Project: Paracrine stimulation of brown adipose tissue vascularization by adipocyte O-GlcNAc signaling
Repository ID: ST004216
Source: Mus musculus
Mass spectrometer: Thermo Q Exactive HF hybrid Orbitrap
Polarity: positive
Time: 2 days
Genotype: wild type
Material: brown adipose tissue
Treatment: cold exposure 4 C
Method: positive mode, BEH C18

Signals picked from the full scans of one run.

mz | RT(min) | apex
308.0976 | 0.93 | 5.1e5
222.1127 | 0.93 | 3.3e5
324.0592 | 0.94 | 3.2e6
173.0213 | 0.94 | 9.7e5
136.0620 | 0.94 | 9.0e5
347.8495 | 0.94 | 7.2e5
118.0501 | 0.94 | 6.8e5
112.0507 | 0.94 | 6.0e5
290.0871 | 0.94 | 5.3e5
267.8832 | 0.94 | 4.1e5
76.0395 | 0.94 | 4.1e5
201.9327 | 0.94 | 3.6e5
231.0267 | 0.94 | 3.3e5
631.1500 | 0.94 | 3.2e5
160.1335 | 0.95 | 3.2e6
224.1284 | 0.95 | 1.7e6
212.0590 | 0.95 | 1.4e6
123.0525 | 0.95 | 1.3e6
332.5619 | 0.95 | 1.1e6
97.0286 | 0.95 | 7.3e5
349.0676 | 0.95 | 6.3e5
221.0593 | 0.95 | 5.8e5
215.9119 | 0.95 | 5.8e5
281.8988 | 0.95 | 4.4e5
441.1113 | 0.95 | 4.4e5
215.9483 | 0.95 | 3.6e5
383.0852 | 0.96 | 2.6e6
185.0309 | 0.96 | 1.0e6
189.0873 | 0.96 | 9.7e5
229.9275 | 0.96 | 9.0e5
176.1284 | 0.96 | 6.2e5
158.1178 | 0.96 | 4.3e5
267.0126 | 0.96 | 3.8e5
138.0430 | 0.97 | 1.5e6
73.0649 | 0.97 | 1.3e6
163.9769 | 0.97 | 1.2e6
284.0530 | 0.97 | 6.5e5
302.0636 | 0.97 | 5.6e5
199.0466 | 0.97 | 3.5e5
353.0745 | 0.97 | 3.2e5
397.0756 | 0.98 | 2.0e6
241.9275 | 0.98 | 8.3e5
235.0229 | 0.98 | 6.4e5
410.0883 | 0.98 | 5.2e5
287.9329 | 0.98 | 4.2e5
442.1111 | 0.98 | 3.4e5
335.0640 | 0.98 | 3.3e5
138.0430 | 0.99 | 2.6e6
104.0530 | 0.99 | 2.5e6
259.0939 | 0.99 | 1.8e6
273.0844 | 0.99 | 1.4e6
102.1279 | 0.99 | 1.3e6
174.9917 | 0.99 | 1.2e6
242.9353 | 0.99 | 1.2e6
339.9042 | 0.99 | 1.1e6
189.9562 | 0.99 | 1.1e6
286.0969 | 0.99 | 6.2e5
192.9645 | 0.99 | 5.1e5
229.1549 | 0.99 | 5.1e5
79.0416 | 0.99 | 4.8e5
437.8815 | 0.99 | 4.5e5
147.0443 | 0.99 | 4.1e5
277.9720 | 0.99 | 3.7e5
280.1392 | 0.99 | 3.2e5
262.1650 | 1.00 | 5.4e6
262.1286 | 1.00 | 5.2e6
233.9823 | 1.00 | 4.9e6
331.9591 | 1.00 | 1.7e6
190.9640 | 1.00 | 1.6e6
205.9875 | 1.00 | 1.2e6
205.0290 | 1.00 | 1.0e6
155.0285 | 1.00 | 8.6e5
234.9901 | 1.00 | 7.5e5
226.9631 | 1.00 | 7.3e5
207.9668 | 1.00 | 7.0e5
318.1197 | 1.00 | 6.9e5
236.9906 | 1.00 | 5.8e5
233.1134 | 1.00 | 5.6e5
221.9824 | 1.00 | 5.4e5
220.0818 | 1.00 | 5.1e5
177.9926 | 1.00 | 4.5e5
119.0179 | 1.00 | 4.4e5
305.0472 | 1.00 | 4.3e5
265.0232 | 1.00 | 3.8e5
161.9612 | 1.00 | 3.6e5
151.0581 | 1.00 | 3.6e5
116.9636 | 1.00 | 3.5e5
316.9946 | 1.00 | 3.3e5
225.9327 | 1.00 | 3.2e5
165.0549 | 1.00 | 2.7e6
153.0444 | 1.00 | 4.8e5
324.0138 | 1.00 | 4.7e5
219.0179 | 1.00 | 3.5e5
154.0442 | 1.01 | 3.5e6
136.0760 | 1.01 | 2.0e6
131.0341 | 1.01 | 1.8e6
154.0379 | 1.01 | 8.7e5
171.0266 | 1.01 | 5.5e5
241.1548 | 1.01 | 5.0e5
110.0351 | 1.01 | 5.0e5
219.0978 | 1.01 | 3.7e5
85.0285 | 1.02 | 7.4e5
176.0556 | 1.02 | 7.3e5
344.0910 | 1.02 | 5.6e5
153.0451 | 1.02 | 3.5e5
87.0442 | 1.03 | 1.8e6
208.0641 | 1.03 | 8.2e5
155.0105 | 1.03 | 7.3e5
234.0973 | 1.03 | 6.4e5
194.1179 | 1.05 | 8.7e5
166.0535 | 1.05 | 6.5e5
148.0429 | 1.06 | 9.9e5
290.1347 | 1.07 | 1.0e6
245.0769 | 1.08 | 1.0e6
314.1458 | 1.08 | 3.9e5
278.5726 | 1.08 | 3.6e5
308.0813 | 1.09 | 4.5e6
351.5273 | 1.09 | 6.7e5
76.7695 | 1.09 | 4.7e5
334.0429 | 1.09 | 4.5e5
326.0567 | 1.09 | 4.4e5
213.1236 | 1.09 | 4.0e5
450.1623 | 1.09 | 3.2e5
76.7702 | 1.09 | 3.2e5
348.0703 | 1.10 | 9.1e5
262.1286 | 1.11 | 1.2e6
165.0549 | 1.12 | 2.5e6
183.0848 | 1.12 | 1.7e6
123.0444 | 1.12 | 6.9e5
84.0445 | 1.12 | 5.3e5
119.0493 | 1.12 | 3.9e5
204.0634 | 1.12 | 3.4e5
123.0555 | 1.13 | 4.1e6
87.0442 | 1.13 | 2.6e6
172.9567 | 1.14 | 5.6e5
162.0763 | 1.14 | 4.3e5
235.1290 | 1.17 | 7.9e5
190.0713 | 1.18 | 5.3e6
73.0649 | 1.18 | 1.3e6
172.0607 | 1.18 | 8.4e5
212.0532 | 1.18 | 7.6e5
148.0606 | 1.18 | 4.1e5
321.1656 | 1.19 | 7.6e5
128.9510 | 1.20 | 1.3e6
141.9588 | 1.23 | 2.9e6
163.9768 | 1.23 | 1.2e6
113.9639 | 1.23 | 1.1e6
128.9510 | 1.24 | 1.4e6
325.0431 | 1.25 | 3.3e6
114.9717 | 1.25 | 7.6e5
97.0286 | 1.25 | 4.6e5
215.0165 | 1.25 | 1.6e6
157.0133 | 1.27 | 7.6e5
215.0164 | 1.28 | 3.2e6
118.0864 | 1.28 | 3.2e6
364.0652 | 1.28 | 3.0e6
84.9598 | 1.28 | 8.7e5
219.9667 | 1.28 | 7.3e5
277.9719 | 1.28 | 6.0e5
299.9328 | 1.28 | 3.6e5
291.9512 | 1.29 | 3.6e6
129.0184 | 1.29 | 2.9e6
139.0027 | 1.29 | 2.2e6
175.0239 | 1.29 | 2.1e6
147.0290 | 1.29 | 1.8e6
210.0611 | 1.29 | 1.7e6
111.0078 | 1.29 | 9.8e5
437.9730 | 1.29 | 9.1e5
193.0346 | 1.29 | 9.0e5
306.0032 | 1.29 | 4.2e5
291.0112 | 1.29 | 4.2e5
287.9801 | 1.29 | 3.2e5
141.9588 | 1.30 | 3.6e6
201.9562 | 1.30 | 4.6e5
349.9930 | 1.31 | 3.5e5
324.1288 | 1.32 | 6.0e5
127.0157 | 1.36 | 1.1e6
90.0551 | 1.37 | 5.2e5
136.1242 | 1.39 | 2.2e6
204.9796 | 1.39 | 1.1e6
133.0991 | 1.39 | 6.4e5
203.9718 | 1.40 | 1.0e6
127.0368 | 1.40 | 6.7e5
126.9717 | 1.41 | 7.3e5
262.0134 | 1.41 | 3.4e5
141.9588 | 1.42 | 4.2e6
87.0442 | 1.42 | 1.7e6
127.0156 | 1.42 | 1.6e6
132.0990 | 1.42 | 1.0e6
223.0343 | 1.42 | 1.0e6
134.1086 | 1.42 | 3.5e5
244.9981 | 1.42 | 3.3e5
73.0649 | 1.43 | 1.3e6
149.9612 | 1.43 | 7.2e5
299.9690 | 1.43 | 6.9e5
268.1040 | 1.43 | 6.1e5
221.9823 | 1.43 | 4.6e5
132.0990 | 1.45 | 9.4e5
305.0978 | 1.46 | 5.3e5
401.0971 | 1.46 | 4.4e5
141.9587 | 1.47 | 3.7e6
242.9825 | 1.47 | 1.4e6
182.9854 | 1.47 | 8.6e5
184.9858 | 1.47 | 7.2e5
162.1126 | 1.47 | 6.6e5
281.2475 | 1.47 | 5.3e5
132.1108 | 1.47 | 3.9e5
549.1003 | 1.47 | 1.2e6
335.1656 | 1.47 | 1.0e6
246.1101 | 1.47 | 7.3e5
153.0660 | 1.48 | 3.3e5
84.9598 | 1.49 | 8.3e5
118.0864 | 1.51 | 3.0e6
114.9716 | 1.51 | 8.4e5
123.0554 | 1.52 | 2.2e6
218.1388 | 1.52 | 1.5e6
697.1011 | 1.53 | 4.5e6
176.0378 | 1.53 | 2.1e6
73.0649 | 1.53 | 1.1e6
368.0276 | 1.53 | 4.3e5
136.1242 | 1.54 | 2.0e6
350.0516 | 1.54 | 1.0e6
184.9858 | 1.54 | 7.3e5
97.0285 | 1.54 | 6.5e5
371.0361 | 1.54 | 3.6e5
447.9715 | 1.55 | 1.1e6
87.2621 | 1.55 | 5.8e5
87.2630 | 1.55 | 3.9e5
214.5177 | 1.55 | 3.6e5
89.1153 | 1.56 | 5.3e6
118.0864 | 1.56 | 2.9e6
375.5100 | 1.56 | 1.8e6
480.1494 | 1.56 | 7.8e5
233.0670 | 1.56 | 5.7e5
132.0993 | 1.57 | 9.3e5
223.5230 | 1.57 | 5.6e5
257.2476 | 1.57 | 4.6e5
257.0697 | 1.57 | 3.7e5
184.9857 | 1.58 | 7.6e5
617.1351 | 1.58 | 6.3e5
549.5347 | 1.58 | 5.2e5
349.0667 | 1.58 | 4.4e5
433.9922 | 1.58 | 3.9e5
283.2631 | 1.58 | 3.6e5
138.0429 | 1.59 | 8.2e5
141.9587 | 1.60 | 4.5e6
537.1697 | 1.61 | 1.2e6
137.0430 | 1.61 | 4.4e5
400.1826 | 1.61 | 3.6e5
349.0437 | 1.61 | 3.3e5
294.1547 | 1.63 | 4.7e5
118.0864 | 1.65 | 3.0e6
96.9611 | 1.65 | 8.7e5
129.0548 | 1.67 | 3.4e5
141.9588 | 1.69 | 5.2e6
98.9843 | 1.69 | 3.7e6
143.9592 | 1.70 | 8.6e5
128.9510 | 1.71 | 2.7e6
118.0864 | 1.77 | 2.7e6
141.9588 | 1.78 | 5.1e6
98.9844 | 1.78 | 3.3e6
128.9509 | 1.79 | 2.8e6
223.9800 | 1.79 | 3.4e5
107.0525 | 1.79 | 3.2e5
182.9854 | 1.80 | 1.3e6
118.0864 | 1.85 | 2.6e6
113.9639 | 1.85 | 2.0e6
163.9768 | 1.88 | 2.0e6
149.9612 | 1.88 | 1.4e6
84.9598 | 1.88 | 1.2e6
161.9698 | 1.89 | 6.1e5
98.9843 | 1.91 | 2.8e6
128.9509 | 1.93 | 3.0e6
143.9592 | 1.93 | 9.2e5
141.9588 | 1.94 | 5.1e6
84.9598 | 1.94 | 1.3e6
163.9768 | 1.96 | 2.2e6
149.9612 | 1.96 | 1.5e6
118.0864 | 2.00 | 2.7e6
114.9717 | 2.00 | 1.4e6
158.9616 | 2.00 | 1.0e6
142.9666 | 2.00 | 8.6e5
348.0703 | 2.00 | 3.5e5
84.9598 | 2.06 | 1.3e6
173.9805 | 2.06 | 5.1e5
186.9565 | 2.06 | 4.8e5
159.9694 | 2.07 | 1.9e6
163.9768 | 2.08 | 2.7e6
149.9612 | 2.08 | 1.7e6
141.9589 | 2.10 | 4.9e6
98.9843 | 2.10 | 2.6e6
143.9592 | 2.11 | 1.0e6
128.9509 | 2.13 | 3.0e6
262.1649 | 2.13 | 1.4e6
149.9612 | 2.18 | 1.8e6
128.9510 | 2.19 | 2.9e6
143.9592 | 2.21 | 9.4e5
190.9878 | 2.22 | 9.5e5
257.0697 | 2.23 | 4.3e5
159.9694 | 2.26 | 1.8e6
102.1279 | 2.28 | 6.1e5
163.9768 | 2.29 | 3.7e6
153.0409 | 2.29 | 2.0e6
141.9587 | 2.30 | 4.8e6
285.0829 | 2.31 | 2.2e6
128.9509 | 2.33 | 2.8e6
98.9843 | 2.33 | 2.3e6
113.9639 | 2.33 | 2.2e6
149.9612 | 2.33 | 1.9e6
184.9858 | 2.33 | 1.2e6
194.1178 | 2.33 | 9.3e5
170.9819 | 2.33 | 7.0e5
186.9812 | 2.33 | 4.4e5
118.0864 | 2.34 | 2.8e6
159.9694 | 2.34 | 1.9e6
111.0234 | 2.38 | 3.3e5
84.9598 | 2.39 | 1.6e6
161.9698 | 2.39 | 7.2e5
118.0864 | 2.41 | 2.9e6
230.1388 | 2.42 | 5.0e5
149.9612 | 2.43 | 2.1e6
120.0809 | 2.46 | 2.1e6
128.1077 | 2.47 | 2.2e6
314.0910 | 2.47 | 1.7e6
118.0864 | 2.49 | 2.9e6
149.9612 | 2.49 | 2.3e6
84.9598 | 2.49 | 1.8e6
149.0598 | 2.49 | 3.8e5
145.9546 | 2.50 | 5.6e5
149.0599 | 2.52 | 1.2e6
126.9717 | 2.52 | 8.7e5
166.0727 | 2.52 | 3.4e5
111.0812 | 2.53 | 1.7e6
128.9509 | 2.53 | 1.5e6
131.9506 | 2.53 | 1.4e6
97.9689 | 2.53 | 1.0e6
125.9864 | 2.53 | 4.8e5
166.1001 | 2.53 | 3.3e5
240.1020 | 2.54 | 6.1e5
91.0543 | 2.54 | 4.1e5
98.9843 | 2.55 | 1.7e6
128.9509 | 2.55 | 1.3e6
287.0762 | 2.57 | 8.2e5
323.0691 | 2.57 | 3.5e5
127.1044 | 2.59 | 3.0e6
107.0493 | 2.60 | 1.3e6
267.0975 | 2.60 | 7.8e5
91.0543 | 2.60 | 7.4e5
173.1100 | 2.60 | 4.4e5
114.0728 | 2.60 | 4.1e5
111.0812 | 2.61 | 2.9e6
131.0493 | 2.61 | 2.6e6
149.0599 | 2.61 | 2.3e6
140.0795 | 2.61 | 1.1e6
188.0684 | 2.61 | 1.0e6
158.0901 | 2.61 | 9.6e5
176.1136 | 2.61 | 5.7e5
121.0779 | 2.61 | 5.4e5
197.0986 | 2.61 | 5.0e5
131.9506 | 2.62 | 1.5e6
167.0837 | 2.62 | 1.3e6
439.5972 | 2.62 | 3.2e5
121.0078 | 2.63 | 4.3e5
98.9843 | 2.64 | 1.8e6
143.9592 | 2.64 | 1.5e6
247.1289 | 2.64 | 3.9e5
118.0864 | 2.65 | 3.2e6
127.0504 | 2.65 | 5.6e5
149.9612 | 2.66 | 2.3e6
141.9589 | 2.68 | 5.3e6
128.9509 | 2.68 | 1.8e6
143.9592 | 2.68 | 1.3e6
113.9639 | 2.73 | 2.0e6
219.1341 | 2.75 | 7.7e5
307.0793 | 2.75 | 4.0e5
189.1236 | 2.77 | 1.3e6
299.0818 | 2.77 | 1.2e6
232.1545 | 2.78 | 8.2e5
478.1083 | 2.78 | 3.7e5
143.9592 | 2.81 | 1.4e6
328.1390 | 2.81 | 5.0e5
149.9612 | 2.82 | 2.6e6
181.9874 | 2.82 | 2.0e6
84.9598 | 2.82 | 1.9e6
318.1910 | 2.82 | 7.4e5
376.1017 | 2.82 | 4.6e5
118.0864 | 2.86 | 3.1e6
223.1079 | 2.88 | 1.1e6
394.1278 | 2.88 | 6.6e5
203.1392 | 2.91 | 6.1e5
155.0316 | 2.92 | 3.3e5
115.0391 | 2.93 | 8.0e5
149.9612 | 2.94 | 2.6e6
189.1236 | 2.95 | 1.3e6
233.1497 | 2.97 | 5.3e5
143.9592 | 2.98 | 1.4e6
221.1214 | 2.99 | 1.4e6
300.0842 | 3.01 | 5.3e5
242.1000 | 3.02 | 4.4e6
98.9843 | 3.02 | 1.5e6
